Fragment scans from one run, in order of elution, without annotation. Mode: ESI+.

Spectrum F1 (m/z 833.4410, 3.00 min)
833.434(100), 786.548(2), 717.175(2), 676.227(2), 603.992(2), 560.732(2), 431.268(2), 405.089(2), 392.217(2), 347.922(2)

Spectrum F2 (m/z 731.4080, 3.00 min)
731.410(100), 681.803(7), 647.856(6), 572.651(5), 565.493(6), 555.180(7), 470.792(7), 432.771(7), 427.115(6), 338.890(6)

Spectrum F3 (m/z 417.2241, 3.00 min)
393.209(38), 305.164(36), 295.133(24), 261.126(28), 260.125(24), 239.154(56), 217.107(100), 181.054(24), 153.055(42), 143.097(30)

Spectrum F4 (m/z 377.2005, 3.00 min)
377.198(100), 374.694(70), 337.381(58), 331.107(58), 282.034(70), 273.102(48), 236.059(52), 223.144(50), 219.105(81), 166.090(55)

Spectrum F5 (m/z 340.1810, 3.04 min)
340.178(100), 338.170(9), 329.681(2), 318.885(2), 299.909(2), 283.045(2), 261.956(2), 261.121(2), 177.116(2), 133.087(3)

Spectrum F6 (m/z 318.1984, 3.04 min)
257.184(10), 240.081(11), 221.141(17), 199.129(11), 177.112(32), 167.027(10), 134.086(15), 133.087(100), 107.066(15), 89.059(60)

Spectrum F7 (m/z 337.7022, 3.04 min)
329.691(39), 315.660(42), 315.164(76), 293.145(47), 240.110(43), 220.107(45), 188.104(100), 177.112(40), 133.086(73), 89.060(86)

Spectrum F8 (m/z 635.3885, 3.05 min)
635.391(100), 615.233(14), 591.348(17), 327.206(16), 259.085(13), 221.134(25), 179.108(16), 177.113(42), 133.086(56), 89.059(26)

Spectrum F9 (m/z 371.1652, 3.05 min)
349.160(31), 348.162(100), 325.224(28), 297.094(33), 283.849(42), 277.119(41), 240.123(33), 234.081(33), 163.035(36), 99.080(29)

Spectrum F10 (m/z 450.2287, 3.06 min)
450.227(100), 435.220(13), 391.197(20), 283.178(11), 261.132(14), 239.150(20), 217.106(13), 195.120(20), 177.112(12), 109.027(10)

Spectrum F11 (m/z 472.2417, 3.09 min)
472.240(100), 470.234(8), 469.729(20), 469.229(18), 437.235(5), 393.206(9), 349.183(14), 305.163(8), 261.135(5), 217.106(8)

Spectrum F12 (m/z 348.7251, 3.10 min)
327.202(17), 310.089(26), 283.175(9), 221.138(10), 210.119(12), 177.113(36), 155.101(14), 134.092(8), 133.086(100), 89.060(52)

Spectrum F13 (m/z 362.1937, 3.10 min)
362.191(100), 360.186(11), 359.692(5), 352.208(3), 341.188(3), 245.070(5), 227.060(4), 188.103(4), 174.090(4), 133.087(4)

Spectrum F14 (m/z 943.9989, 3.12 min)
943.996(100), 692.459(4), 643.878(4), 611.321(4), 567.306(4), 523.278(4), 479.247(13), 435.230(6), 391.198(5), 174.028(3)

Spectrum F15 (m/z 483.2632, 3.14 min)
435.221(26), 393.211(80), 349.187(100), 305.163(100), 283.176(58), 261.132(71), 239.152(40), 217.105(92), 196.126(27), 133.087(46)

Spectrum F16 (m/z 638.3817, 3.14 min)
638.377(100), 600.810(33), 586.328(45), 585.314(45), 565.786(38), 498.147(35), 450.471(36), 166.046(34), 148.052(57), 147.053(40)

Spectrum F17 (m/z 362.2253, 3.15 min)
327.199(6), 283.174(14), 265.164(6), 239.150(6), 221.138(15), 177.112(56), 164.104(13), 155.099(12), 133.086(100), 89.060(82)

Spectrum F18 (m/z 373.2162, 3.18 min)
354.972(29), 328.845(27), 275.088(26), 221.138(44), 210.115(52), 177.112(54), 135.092(28), 134.112(26), 133.089(100), 89.057(26)

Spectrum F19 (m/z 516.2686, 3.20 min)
516.266(100), 513.758(19), 513.257(19), 435.229(9), 393.211(11), 349.185(13), 283.177(9), 239.148(14), 195.124(8), 177.112(8)

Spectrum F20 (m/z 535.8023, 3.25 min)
523.273(84), 437.238(68), 393.210(61), 349.186(50), 327.200(48), 285.133(62), 283.179(88), 261.130(100), 239.150(79), 133.087(75)

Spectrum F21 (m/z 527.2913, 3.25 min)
481.260(64), 479.238(32), 437.229(28), 393.209(100), 349.179(33), 305.158(40), 261.132(40), 177.116(30), 153.055(49), 89.059(50)

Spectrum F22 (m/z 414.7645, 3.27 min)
406.253(10), 283.176(14), 221.139(18), 210.119(8), 199.127(11), 188.105(12), 177.113(56), 166.089(12), 133.086(100), 89.060(38)

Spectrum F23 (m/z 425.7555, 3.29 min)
417.735(6), 283.170(9), 262.115(6), 239.151(7), 221.137(9), 188.102(9), 177.113(33), 175.101(7), 133.086(100), 89.060(34)

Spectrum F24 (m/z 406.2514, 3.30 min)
388.897(46), 376.871(17), 370.877(21), 260.889(15), 233.081(22), 208.129(15), 177.111(100), 133.086(75), 131.068(19), 89.059(42)

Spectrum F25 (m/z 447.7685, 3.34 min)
439.865(10), 439.366(14), 283.248(10), 239.217(9), 221.199(24), 177.160(72), 133.121(100), 107.102(10), 102.095(9), 89.083(38)

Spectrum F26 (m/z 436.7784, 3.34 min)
428.373(14), 283.244(17), 243.215(16), 188.151(19), 177.159(58), 166.136(24), 144.113(16), 133.122(76), 90.088(15), 89.083(100)

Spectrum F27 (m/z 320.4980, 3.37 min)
306.230(21), 303.194(23), 277.167(72), 271.204(26), 251.146(57), 240.171(39), 233.134(100), 218.157(60), 207.106(40), 196.138(34)

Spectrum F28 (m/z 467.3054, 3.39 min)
461.264(100), 450.270(40), 447.231(46), 446.868(31), 428.849(38), 380.868(31), 321.119(37), 317.084(34), 134.092(37), 89.060(36)

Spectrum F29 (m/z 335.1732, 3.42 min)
335.171(100), 333.066(33), 321.121(7), 277.095(8), 262.123(9), 251.084(10), 233.072(15), 196.086(14), 189.042(11), 174.070(7)

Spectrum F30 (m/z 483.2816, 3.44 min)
446.847(31), 439.724(28), 265.163(42), 188.105(62), 187.100(26), 177.113(100), 173.081(37), 133.087(45), 131.074(28), 89.059(98)

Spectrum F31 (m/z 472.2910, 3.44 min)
469.744(41), 445.028(33), 409.121(37), 369.165(44), 221.143(38), 199.127(42), 195.056(38), 168.105(32), 133.084(100), 89.060(86)

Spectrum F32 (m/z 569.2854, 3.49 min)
547.279(13), 546.781(28), 546.279(100), 538.298(16), 536.293(12), 535.287(51), 524.266(16), 277.098(24), 251.082(20), 233.068(13)

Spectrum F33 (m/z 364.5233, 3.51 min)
327.205(12), 283.174(13), 221.137(19), 178.114(11), 177.113(65), 155.099(10), 134.087(12), 133.086(100), 102.065(16), 89.060(63)

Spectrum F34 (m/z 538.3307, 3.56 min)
481.208(23), 470.359(21), 433.138(22), 401.915(21), 394.219(22), 385.962(25), 334.131(23), 177.113(38), 133.086(100), 120.094(21)

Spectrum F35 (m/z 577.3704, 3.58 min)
577.363(28), 571.836(33), 571.327(37), 569.353(14), 568.853(16), 283.176(14), 233.066(16), 177.111(45), 133.086(100), 89.060(43)

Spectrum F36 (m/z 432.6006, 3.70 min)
415.259(21), 283.175(13), 265.170(14), 221.135(21), 177.111(33), 134.086(12), 133.088(81), 115.078(14), 102.067(17), 89.060(100)

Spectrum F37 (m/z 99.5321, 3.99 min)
97.030(100), 88.027(21), 80.988(40)

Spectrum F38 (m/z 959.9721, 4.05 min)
959.964(100), 958.027(47), 940.993(35), 792.062(36), 718.713(36), 668.173(33), 662.493(36), 368.229(31), 343.127(34), 153.056(34)

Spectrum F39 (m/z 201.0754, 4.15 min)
201.072(100), 184.969(5), 165.099(10)

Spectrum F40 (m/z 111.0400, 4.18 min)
100.925(20), 99.013(12), 97.027(32), 92.985(27), 91.024(33), 90.019(25), 88.023(100), 87.005(48), 79.018(79)

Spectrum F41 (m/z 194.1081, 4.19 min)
176.986(79), 174.973(100), 158.975(82), 156.968(60), 156.946(36), 140.961(39), 133.087(47)

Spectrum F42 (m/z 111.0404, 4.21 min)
100.050(22), 99.965(5), 97.028(100), 96.008(27), 91.025(20), 90.991(32), 88.024(79), 87.005(37), 79.020(59)

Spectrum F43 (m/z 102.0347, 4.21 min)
97.031(100), 91.953(5), 84.961(44), 79.016(44)

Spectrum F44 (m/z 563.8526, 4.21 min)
561.864(47), 561.355(75), 499.430(48), 366.684(47), 355.236(60), 352.085(47), 219.139(58), 195.122(67), 103.076(90), 89.060(100)

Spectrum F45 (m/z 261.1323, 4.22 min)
261.131(100), 226.918(9), 225.066(3), 219.097(12), 211.901(21), 139.113(6)

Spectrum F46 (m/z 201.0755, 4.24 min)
201.073(100), 195.993(13), 184.153(13), 176.980(12), 165.122(18), 164.970(9), 95.033(16)

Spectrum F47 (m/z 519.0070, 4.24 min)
507.997(34), 507.502(100), 500.598(32), 498.498(55), 283.177(34), 221.136(32), 177.109(53), 146.097(38), 133.086(83), 99.045(33)

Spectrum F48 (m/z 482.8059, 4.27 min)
428.850(82), 297.187(63), 251.080(57), 221.136(75), 196.122(64), 177.113(91), 147.102(92), 134.089(82), 117.093(100), 89.063(90)

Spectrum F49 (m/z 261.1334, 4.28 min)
261.131(100), 259.100(4), 258.944(8), 242.906(7), 200.916(16), 176.895(9), 151.107(7)

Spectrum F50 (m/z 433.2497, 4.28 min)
415.233(53), 397.224(13), 272.887(12), 246.142(22), 245.189(12), 245.139(100), 227.128(61), 189.116(32), 171.104(17), 125.096(13)

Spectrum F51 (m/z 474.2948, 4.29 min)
472.193(91), 410.863(32), 291.125(35), 249.060(32), 217.134(35), 161.115(33), 133.085(100), 117.092(66), 103.079(71), 87.047(34)

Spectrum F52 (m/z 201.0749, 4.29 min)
201.073(100), 198.136(13), 194.996(14), 192.092(13), 165.090(9), 138.123(9), 137.131(6)

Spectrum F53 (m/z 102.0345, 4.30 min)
100.034(43), 90.021(66), 89.026(37), 88.025(45), 84.962(100), 78.039(65)

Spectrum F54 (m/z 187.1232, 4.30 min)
187.119(100), 147.931(19)

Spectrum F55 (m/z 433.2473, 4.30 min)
431.245(29), 415.234(100), 413.202(26), 405.159(23), 397.221(34), 246.142(92), 245.137(78), 238.062(23), 227.132(55), 222.107(23)

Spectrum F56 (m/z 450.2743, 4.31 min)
402.688(75), 396.174(76), 363.199(74), 349.204(83), 313.078(93), 290.099(85), 237.105(79), 227.128(100), 144.047(71), 133.087(72)

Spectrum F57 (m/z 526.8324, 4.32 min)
526.839(100), 525.283(53), 498.493(48), 177.114(52), 173.110(50), 166.093(46), 158.100(65), 147.103(96), 133.087(58), 103.076(89)

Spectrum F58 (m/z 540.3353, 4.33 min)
507.495(22), 503.313(25), 346.196(22), 191.126(22), 161.115(27), 151.085(25), 147.104(54), 133.085(40), 103.074(100), 87.043(26)

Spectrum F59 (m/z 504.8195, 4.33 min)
502.258(80), 501.930(79), 453.743(74), 399.363(79), 398.878(80), 393.235(81), 375.080(100), 370.883(78), 342.208(88), 275.144(80)

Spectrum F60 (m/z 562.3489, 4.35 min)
511.536(16), 287.179(18), 235.153(26), 191.130(30), 177.109(17), 147.101(44), 133.086(54), 117.090(23), 103.075(100), 89.061(49)

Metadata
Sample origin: Homo sapiens
MS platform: maXis
Study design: Skin swabs from healthy women were analysed by LC-MS/MS to study chemical changes on facial skin relevant to a beauty product. Samples come from several skin sites (A and B series, sites 01-03) across panelists and plates, with blanks and a reference personal care product.
Run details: material: facial skin swab; extract: ethanol-water 1:1; clinical group: healthy; method: C18 reverse phase, ESI positive, maXis
Data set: Shiseido skin samples
